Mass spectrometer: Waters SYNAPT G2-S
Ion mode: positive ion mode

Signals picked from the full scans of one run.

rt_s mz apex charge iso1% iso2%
318 702.971 2.2e3 - - -
318 292.959 1.9e3 - - -
318 538.966 1.5e3 - - -
318 841.981 1.5e3 - - -
318 306.985 1.5e3 - - -
318 366.973 1.4e3 - - -
318 328.967 1.3e3 - - -
318 326.019 8.8e2 - - -
318 334.992 8.5e2 - - -
318 361.049 8.4e2 - - -
318 685.962 7.4e2 - - -
318 590.990 6.0e2 - - -
318 490.022 5.4e2 - - -
318 672.994 4.9e2 - - -
319 784.974 2.4e3 1 29 -
319 620.968 1.7e3 - - -
319 731.990 7.9e2 - - -
319 760.475 7.4e2 - - -
319 736.970 7.2e2 - - -
319 532.980 6.8e2 - - -
319 418.988 5.5e2 - - -
319 821.028 4.9e2 - - -
320 677.974 2.1e3 1 24 -
320 636.973 1.9e3 - - -
320 226.045 1.5e3 1 24 -
320 800.979 1.3e3 - - -
320 818.970 1.2e3 - - -
320 718.974 1.2e3 2 50 -
320 772.996 8.1e2 - - -
320 842.485 7.4e2 - - -
320 846.018 7.0e2 - - -
320 490.962 6.7e2 - - -
320 554.970 6.3e2 - - -
320 669.468 5.2e2 - - -
320 644.960 5.0e2 - - -
320 801.972 4.8e2 - - -
321 759.977 1.8e3 - - -
321 718.978 1.1e3 2 54 -
321 456.964 8.9e2 - - -
321 748.985 6.9e2 - - -
